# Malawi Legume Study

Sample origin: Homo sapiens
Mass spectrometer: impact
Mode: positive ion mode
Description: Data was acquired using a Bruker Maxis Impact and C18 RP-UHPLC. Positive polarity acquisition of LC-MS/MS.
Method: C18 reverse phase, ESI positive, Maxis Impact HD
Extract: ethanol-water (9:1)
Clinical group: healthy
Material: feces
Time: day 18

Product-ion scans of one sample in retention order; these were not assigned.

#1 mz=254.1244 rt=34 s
strong (>30%): 254.1247 180.0522
medium (5-30%): 168.0496 140.0690 236.1263 126.0232 195.0534 153.0535 155.0846 122.0552 113.0694 207.0215
weak (<5%): 151.0221 181.0528 206.9921 95.0600 149.0667 239.0864 183.1216 167.1201 168.9276 181.0331

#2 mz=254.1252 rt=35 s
strong (>30%): 254.1256
medium (5-30%): 168.0535 180.0528 238.1285 168.0258 169.0609 213.0205 248.1544 234.0651 137.0397 190.0194 194.9872 238.1035 189.0110 217.0893 245.0697 206.0588 225.0267 81.0685 152.0594 155.0323 237.1154

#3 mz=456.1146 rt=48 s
strong (>30%): 433.1000 188.9875 189.9696 268.9403 170.9796 171.9596 153.9504
medium (5-30%): 152.9682 351.0114 83.0855 284.9144 135.9394 366.9941 286.9503 435.0851 449.0791 456.1195 206.9935 314.0764 98.9891 250.9301 136.0750

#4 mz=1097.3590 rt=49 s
strong (>30%): 202.0516 381.1128 560.1743
medium (5-30%): 220.0620 739.2349 561.1775 382.1157 383.1125 562.1724 203.0546 740.2342 197.0963
weak (<5%): 204.0496 741.2300 122.0944

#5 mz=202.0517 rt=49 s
strong (>30%): 122.0941
medium (5-30%): 202.0514 140.1044 119.9731 122.0697 137.9789
weak (<5%): 123.1000 197.0077 141.1105

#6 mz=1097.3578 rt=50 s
strong (>30%): 202.0517 381.1133 560.1748
medium (5-30%): 739.2346 220.0623 561.1770 382.1172 562.1707 383.1105 203.0545 740.2376
weak (<5%): 197.0961 122.0936 646.6986 204.0484 741.2318 557.1710

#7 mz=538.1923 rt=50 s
strong (>30%): 83.0851 359.1320 180.0693
medium (5-30%): 198.0789 360.1356 277.0537 361.1285
weak (<5%): 84.0881 181.0710

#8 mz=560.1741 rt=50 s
strong (>30%): 202.0514 220.0626 381.1147
medium (5-30%): 122.0940 83.0844 382.1140 203.0550
weak (<5%): 204.0505 383.1117 346.0710 221.0631 140.1059 387.1150 512.0659 351.0211

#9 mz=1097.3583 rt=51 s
strong (>30%): 202.0518 381.1134 560.1749
medium (5-30%): 220.0623 739.2366 561.1768 382.1163 562.1714 383.1095 203.0534 740.2360 741.2314 204.0488 646.6999
weak (<5%): 122.0942 197.0964 301.1575 647.6982

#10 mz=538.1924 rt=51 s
strong (>30%): 83.0852 359.1310 180.0695
medium (5-30%): 198.0815 360.1357 361.1286 84.0883 277.0534
weak (<5%): 181.0749 182.0648

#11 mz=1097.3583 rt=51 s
strong (>30%): 560.1743 202.0517 381.1131 739.2360
medium (5-30%): 561.1789 220.0624 562.1724 382.1166 740.2383 383.1113 741.2292 203.0542 646.7001
weak (<5%): 204.0478 557.1661 647.2003 647.6973 197.0963 122.0946

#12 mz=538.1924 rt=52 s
strong (>30%): 83.0852 359.1315 180.0695
medium (5-30%): 360.1336 198.0798 84.0893 277.0542
weak (<5%): 361.1334

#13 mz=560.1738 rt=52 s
strong (>30%): 202.0518 220.0616 122.0943 381.1148
medium (5-30%): 83.0846 383.1097 346.0708
weak (<5%): 351.0192 203.0543 204.0469 382.1141 123.0988 347.0766 221.0661 387.1143 350.0364

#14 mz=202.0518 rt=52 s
strong (>30%): 122.0936
medium (5-30%): 202.0517 140.1042 119.9735 137.9830 123.0992 114.9701

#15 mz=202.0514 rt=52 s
strong (>30%): 122.0939 202.0511
medium (5-30%): 140.1058 119.9728
weak (<5%): 137.9855

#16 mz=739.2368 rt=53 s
strong (>30%): 381.1130 202.0520
medium (5-30%): 220.0621 560.1750 382.1159 122.0943 203.0555 468.1415 383.1109 83.0843
weak (<5%): 351.0218 387.1084 512.0631 204.0479 562.1759 557.6671 433.0995 561.1734 254.9525

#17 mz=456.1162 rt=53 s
strong (>30%): 433.0964 268.9418 188.9854 456.1194 135.9392
medium (5-30%): 170.9765 152.9655 272.0444 434.1103 153.9496 351.0251 286.9523 171.9604 415.0929 204.9659 186.9464 250.9352 83.0850 366.9953 154.0329 189.9681 357.0458

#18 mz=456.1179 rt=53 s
strong (>30%): 433.1017 188.9839 135.9374 153.9478 189.9700 268.9402
medium (5-30%): 351.0218 171.9591 170.9745 152.9630 451.1069 369.0336 206.9994 186.9469 284.9173 415.1006 286.9569 207.9816 187.0344 266.9007 149.9902 435.0867

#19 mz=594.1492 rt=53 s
strong (>30%): 594.1461 188.9862 268.9454 170.9749 135.9401 351.0240 576.1329 100.1141
medium (5-30%): 250.9312 152.9647 433.1052 332.9992 362.8789 432.1138 171.9550 153.9535 206.9986 189.9686 368.0458 83.0861 174.9667 101.1102

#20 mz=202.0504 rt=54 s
strong (>30%): 122.0944 202.0503
medium (5-30%): 140.1069 119.9739
weak (<5%): 123.0961 113.0586 122.0085

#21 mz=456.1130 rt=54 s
strong (>30%): 433.1042 188.9844 351.0179 170.9716 268.9408 171.9589 153.9494
medium (5-30%): 135.9384 189.9716 83.0816 186.9463 250.9352 152.9644 415.0920 284.9204 353.0168 435.1054 137.9404 266.9057 272.0594 311.0350 152.0174

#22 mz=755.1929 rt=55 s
strong (>30%): 594.1514 100.1115
medium (5-30%): 433.1017 188.9868 268.9421 250.9306 351.0199 576.1413 596.1599 512.0683 595.1443 577.1431 170.9721 514.1893 189.9679 224.0371 350.9939 434.1086 579.1418 578.1315 352.0367 83.0873

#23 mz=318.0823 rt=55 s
strong (>30%): 295.0647 272.0494 290.0605
medium (5-30%): 254.0350 313.0769 135.9376 153.9501 83.0858 293.0226 297.0782 313.0531 186.0280 312.0371 172.0402 314.0712 149.0599 292.0533 295.0230 237.0314 154.0392 256.1123 165.9929

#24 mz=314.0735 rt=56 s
strong (>30%): 149.0591 311.0320 172.0404
medium (5-30%): 150.0625 154.0306 272.0523 157.0146 168.0117 260.0766 134.0410 178.0727 136.0720 259.1652 207.9886 284.0770 105.0329 237.8832 116.0705 153.9384 239.1196 195.0558 267.9425

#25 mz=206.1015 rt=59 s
strong (>30%): 188.0719 146.0607
medium (5-30%): 118.0661 159.0919 189.0735 142.0644
weak (<5%): 147.0678 206.1003 132.0789 144.0796 170.0619

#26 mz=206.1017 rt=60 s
strong (>30%): 188.0706 146.0600
medium (5-30%): 118.0646 144.0818 189.0767 143.0707 159.0927 147.0618
weak (<5%): 115.0512 170.0592 132.0810

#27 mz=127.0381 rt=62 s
strong (>30%): 127.0387 84.9594
medium (5-30%): 93.0165 81.0684 120.9659 83.0846 108.0340 101.9851

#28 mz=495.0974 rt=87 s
strong (>30%): 361.0590 245.0339
medium (5-30%): 362.0651 209.0164 343.0516 147.0133 227.0189 165.0217 475.0050 478.0219 191.0004 245.0083 313.0128 331.2181 201.0494 256.0291 271.1022 334.9926 203.0157 308.0231
weak (<5%): 208.0849 261.1097

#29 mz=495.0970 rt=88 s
strong (>30%): 361.0599
medium (5-30%): 362.0617 227.0246 245.0327 201.0453 183.0353 343.0485 252.9826 263.0399 313.2036 332.2122 249.0189 299.7662
weak (<5%): 342.9996 259.0168 348.0589 493.2846 267.9083 313.1765 316.0016 137.0254 167.0101

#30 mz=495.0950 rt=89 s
strong (>30%): 361.0637
medium (5-30%): 245.0314 209.0135 246.0379 392.0646 366.0715 362.0524 397.1326 265.1279 376.0528 423.2063 340.9977 343.0485 250.0215 363.0665 235.0535 274.9914 380.0803 395.9593 143.9896 347.6534 415.0827

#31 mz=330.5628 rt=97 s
strong (>30%): 162.0537 282.0280
medium (5-30%): 190.0521 208.0656 256.0544 149.0587 283.0312 264.0180 300.0396 202.0178 174.0222 192.0367 128.0284 210.0397 182.0569 185.0439 266.0237 163.0519 209.1998 286.0240 191.0556 246.0023

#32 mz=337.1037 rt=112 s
strong (>30%): 337.1039
medium (5-30%): 120.0839 219.1507 250.9942 247.1438 153.1095 83.0197 100.0188 321.2128 235.1258 323.8747 152.1383 267.0847 129.1004 265.0900
weak (<5%): 127.0350 130.0655 136.0797 313.0102 248.1430 335.2353 110.0784

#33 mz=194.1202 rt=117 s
strong (>30%): 194.1201 135.0435
medium (5-30%): 143.1118 170.9646 99.9846 171.0017 192.0217 172.0521 176.9345 84.9589 134.0627 154.9421

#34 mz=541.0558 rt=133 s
strong (>30%): 271.0319 156.0109
medium (5-30%): 272.0345 273.0298
weak (<5%): 158.0099

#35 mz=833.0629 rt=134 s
strong (>30%): 293.0141
medium (5-30%): 563.0397 294.0168 295.0126 311.0280 564.0446
weak (<5%): 565.0298

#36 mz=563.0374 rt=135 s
strong (>30%): 293.0143
medium (5-30%): 294.0177 271.0312 363.0279 265.1421 272.0042 150.0647 295.0090 345.0100 234.0787 339.1135 401.9519 314.0538 311.0237 460.9090 495.0874 250.0057 203.9796 299.0834 396.0494 274.9010 497.0937

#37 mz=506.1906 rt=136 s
strong (>30%): 315.1383 506.1926 478.1960
medium (5-30%): 269.1309 316.1383 489.1688 119.0730 298.1087 461.1765 254.1217 470.2561 445.1164 473.1522 304.0241 410.8065 173.1381 435.9140 252.1022 431.0536 223.0775 342.1027 433.1541

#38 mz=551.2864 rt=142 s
strong (>30%): 551.2827
medium (5-30%): 435.1871 129.1402 223.0292 255.0852 171.1479 172.1555 479.2561 407.0466 283.0709 424.8662 549.6985 129.1066 138.0513 260.0064 156.0712 299.0476 540.2550 258.0182 317.0694 128.0417 208.0587

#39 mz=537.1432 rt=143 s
strong (>30%): 241.0389 371.0804 223.0278 389.0916
medium (5-30%): 205.0177 390.0984 259.0488 372.0815 224.0311 242.0390 187.0068 206.0277 260.0565
weak (<5%): 412.1108 371.3835 245.0294 264.0552 353.0869

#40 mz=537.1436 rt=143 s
strong (>30%): 241.0394 223.0291 371.0812 389.0886
medium (5-30%): 205.0188 242.0474 259.0503 390.0990 372.0876 224.0305 187.0068
weak (<5%): 246.0567 288.0528 391.1035 264.0511 407.0259 507.1544

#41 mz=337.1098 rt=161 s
strong (>30%): 205.1032 149.0751 317.1488 206.1026
medium (5-30%): 128.0692 318.1594 181.0343 117.0357 150.0753 164.0660 207.0955 184.1032 136.0741 270.1582 282.0906 131.0720 170.8609 182.0888 281.9981 116.0726 264.1091 192.9942

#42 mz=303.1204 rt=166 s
strong (>30%): 303.1227
medium (5-30%): 152.0753 182.0849 230.1701 164.1579 125.0946 293.1257 152.1115 120.0526 136.0748 199.0504 132.1035 259.0094 98.0964 121.9867 194.1486 199.1064 234.1194 209.0954 215.9785
weak (<5%): 123.0800

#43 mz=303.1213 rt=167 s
strong (>30%): 303.1223
medium (5-30%): 182.0837 218.9823 252.9048 218.9279 261.9539 114.0932 255.1012 120.0150 191.0952 262.9977 264.9140 125.0146 177.0583 202.1604 239.9867 272.9044 164.0723 271.9002 214.9555 243.1271 257.1374

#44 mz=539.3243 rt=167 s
strong (>30%): 539.3270 147.0462
medium (5-30%): 171.1492 277.1938 206.1185 393.2774 375.2812 207.1306 119.0484 148.0411 338.1569 456.6742 191.0753 399.1699 451.1620 483.9820 495.5883 326.9916 112.1165 410.0869 410.7599 455.2168

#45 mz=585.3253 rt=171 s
strong (>30%): 148.1115
medium (5-30%): 585.3240 486.0295 149.1188 455.0279 567.3241 429.9430 130.1062 199.0276 151.9867 163.0485 179.0610 397.7770 241.0291 423.0331 467.2786 477.8488 557.0734 257.1291 363.1308 494.2233 247.0803

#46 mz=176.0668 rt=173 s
strong (>30%): 130.0651
medium (5-30%): 131.0708 130.0388 153.0738
weak (<5%): 156.0382 164.0992 127.0377 154.0125 154.9520 135.0029 138.9647 169.9855 99.9868 153.0173 171.0906 132.0692

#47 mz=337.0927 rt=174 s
strong (>30%): 182.0807 164.0732
medium (5-30%): 124.0763 183.0837 335.1578 311.0130 86.0883 270.0276 257.1002 275.1601 320.1474 176.1004 236.9505 282.0407 294.9388 141.0614 165.0732 225.1275 239.1001 291.0480 151.9367 163.0376

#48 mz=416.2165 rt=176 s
strong (>30%): 416.2207 294.1573
medium (5-30%): 193.1014 293.1590 207.1137 377.1919 299.1399 215.1693 185.0131 397.1652 213.1637 276.1437 311.0436 160.0074 355.4192 371.8293 189.0615 336.1646 162.0914 147.0719 278.0712 294.1010

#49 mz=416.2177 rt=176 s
strong (>30%): 416.2196 294.1566
medium (5-30%): 295.1630 293.1508 193.0974 175.0884 163.0458 140.0771 86.0952 377.1968 380.6825 132.0701 328.0893 267.0609 414.1545 354.6649 347.0645 147.0935 379.0784 132.0841 410.9031
weak (<5%): 406.6952

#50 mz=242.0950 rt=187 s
strong (>30%): 242.0944 137.0593
medium (5-30%): 161.0035 215.0242 229.0771 214.0646 211.0305 175.0497 165.1089 229.0967 112.9972 198.0762 238.0184 209.0461 188.0386 203.0211 214.9474 236.1538 164.0152 165.0348 222.0852 86.0949

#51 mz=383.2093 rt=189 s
strong (>30%): 259.1335 383.2096
medium (5-30%): 260.1357 381.1935 186.1052 200.1163 258.1290 357.8277 152.1087
weak (<5%): 183.0932 226.0769 331.2126 167.0552 342.4159 259.0403 200.0841 362.0107 240.0271 361.2816 203.0228 303.1798 313.2202

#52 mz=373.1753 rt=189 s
strong (>30%): 373.1756 204.0634 371.1637
medium (5-30%): 155.1228 140.0741 206.0392 353.1561 189.0946 285.0634 350.0565 242.9660 275.0834 345.0016 297.1946 316.1028 90.9745 107.0863 193.1232 269.1082 299.0523 307.0373 332.9658

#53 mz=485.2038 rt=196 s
strong (>30%): 378.1569 243.0870 244.0980
medium (5-30%): 379.1543 198.0707 380.1595 299.1072 417.9892 401.0182 87.0977 185.1168 255.1263 380.1048 470.0195 181.1127 399.8551 383.1610 86.0929 245.0995 336.1614 174.0949 282.1299

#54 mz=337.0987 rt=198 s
strong (>30%): 124.0765 166.0866 285.1202 229.1325 260.0599 257.1267 303.1111 331.2093 216.0304 121.0334 234.9597 246.1553 207.0316 97.0635 240.0088 197.0957 258.2861 144.9852 159.1152 309.8800 335.1286 199.1255

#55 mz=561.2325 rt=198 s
strong (>30%): 561.2269
medium (5-30%): 493.2264 87.0593 349.0457 508.9663 151.9841 448.9659 121.1031 222.0499 275.0938 502.0565 541.1603 86.0899 525.7355 90.0575 229.0375 228.1332 498.9151 502.1873 531.6919 257.1592 365.2957

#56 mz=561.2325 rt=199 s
strong (>30%): 561.2320
medium (5-30%): 518.2191 86.0979 467.1186 514.2285 490.2444 335.3343 350.3377 512.0532 550.7291 177.1697 395.9816 441.0563 559.2266 197.0607 264.1746 284.1158 338.8424 368.1197 448.2432 559.3389 287.1347

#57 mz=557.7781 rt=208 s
strong (>30%): 557.7720 527.7639 528.2645
medium (5-30%): 528.7729 134.0960 215.1419 529.2706 442.0690 380.2957 202.1335 411.4532 521.9881 328.9449 520.0151 263.1190 366.8833 415.1066 157.0960 457.2093 470.3357 519.2761 213.0846

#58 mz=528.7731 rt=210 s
strong (>30%): 528.7733
medium (5-30%): 457.2082 276.2207 412.2914 179.0044 129.0975 327.9913 170.0591 407.0818 115.0428 255.1187 449.9869 284.9420 348.9695 367.2796 429.0423 459.8677 281.9568 449.4920 127.0764 157.0243 404.2001

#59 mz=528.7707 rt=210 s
strong (>30%): 528.7778
medium (5-30%): 435.0266 408.3478 396.0892 345.1606 478.8716 369.1163 133.9702 449.1537 491.2346 507.0023 292.8050 389.1451 457.2123 262.0335 406.1510 151.0077 182.1288 301.9993 365.0392 519.0112 380.0408

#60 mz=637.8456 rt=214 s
strong (>30%): 229.1560
medium (5-30%): 355.1659 583.3093 337.1039 120.0799 475.4391 635.8439 635.3196 528.0785 584.3311 378.1673 636.2354 545.3188 564.5720 500.0723 552.0966 596.3210 616.2552 428.0801 443.1260 594.9897 462.1149
